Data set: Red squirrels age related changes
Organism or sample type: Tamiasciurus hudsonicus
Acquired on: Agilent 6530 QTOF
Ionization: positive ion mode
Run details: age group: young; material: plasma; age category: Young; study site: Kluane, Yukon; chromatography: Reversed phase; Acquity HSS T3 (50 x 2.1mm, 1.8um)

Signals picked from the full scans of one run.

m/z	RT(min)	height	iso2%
287.626	21.87	1.2e4	-
546.287	21.87	9.5e3	-
286.627	21.87	9.5e3	-
556.279	21.87	6.7e3	-
288.625	21.87	5.1e3	-
902.521	21.87	4.4e3	-
796.958	21.87	3.7e3	-
544.779	21.87	3.5e3	-
798.966	21.87	3.1e3	-
431.312	21.88	4.2e3	-
427.765	21.88	3.7e3	-
453.300	21.88	3.4e3	-
783.956	21.89	5.8e3	-
878.518	21.89	5.5e3	-
533.285	21.89	5.3e3	-
534.786	21.89	3.8e3	-
574.262	21.89	3.7e3	-
299.260	21.89	3.7e3	-
428.374	21.90	1.6e4	-
467.743	21.90	1.0e4	-
498.263	21.90	8.9e3	-
275.627	21.90	7.0e3	-
522.289	21.90	6.4e3	-
274.627	21.90	6.3e3	-
771.956	21.90	6.2e3	-
415.764	21.90	3.6e3	-
578.278	21.90	3.5e3	-
276.625	21.90	3.4e3	-
940.499	21.90	3.3e3	-
464.731	21.90	6.2e3	-
759.953	21.90	5.2e3	-
713.393	21.90	4.8e3	-
463.729	21.90	4.6e3	-
969.591	21.90	4.5e3	-
763.430	21.90	3.3e3	-
916.497	21.91	1.3e4	24
894.516	21.91	9.6e3	-
910.480	21.91	6.2e3	-
810.352	21.91	3.5e3	-
925.467	21.91	2.9e3	-
960.551	21.91	2.8e3	-
913.492	21.91	2.7e3	-
803.411	21.91	2.7e3	-
928.460	21.91	2.6e3	-
812.357	21.92	3.0e3	-
795.372	21.93	1.7e4	-
209.085	21.93	1.3e4	-
476.163	21.93	1.1e4	47
120.996	21.93	1.0e4	-
813.343	21.93	8.1e3	66
644.846	21.93	7.6e3	-
289.186	21.93	7.6e3	-
237.149	21.93	6.0e3	-
474.161	21.93	5.6e3	-
464.154	21.93	5.0e3	-
398.692	21.93	4.9e3	-
811.344	21.93	4.3e3	-
797.374	21.93	4.0e3	-
229.599	21.93	3.5e3	-
410.261	21.93	3.0e3	-
697.432	21.93	2.6e3	-
298.267	21.93	2.5e3	-
715.411	21.93	2.5e3	-
452.280	21.94	1.4e4	-
866.553	21.94	7.6e3	-
315.232	21.94	6.8e3	-
767.409	21.94	5.0e3	-
423.182	21.94	4.9e3	-
435.137	21.94	3.7e3	-
950.601	21.94	3.4e3	-
773.428	21.94	3.1e3	-
719.417	21.94	3.0e3	-
948.590	21.94	2.7e3	-
305.247	21.95	1.7e4	20
351.253	21.95	6.6e3	-
441.761	21.95	3.9e3	-
430.229	21.95	2.7e3	-
455.278	21.95	1.6e4	-
368.280	21.95	8.7e3	-
433.297	21.95	6.0e3	-
402.353	21.95	5.2e3	-
327.236	21.95	3.5e3	-
215.618	21.95	3.1e3	-
369.277	21.95	2.6e3	-
453.300	21.96	1.2e4	-
406.294	21.96	3.5e3	-
329.245	21.97	1.4e4	-
297.242	21.97	9.0e3	-
435.308	21.97	6.6e3	-
126.984	21.97	4.6e3	-
309.222	21.97	3.9e3	-
277.213	21.97	3.2e3	-
444.315	21.98	2.8e3	-
97.970	21.98	2.8e3	-
600.280	21.99	6.8e3	49
892.566	21.99	5.8e3	-
976.625	22.00	6.1e3	42
526.806	22.00	2.6e3	-
594.269	22.00	2.5e3	-
287.633	22.00	1.5e4	-
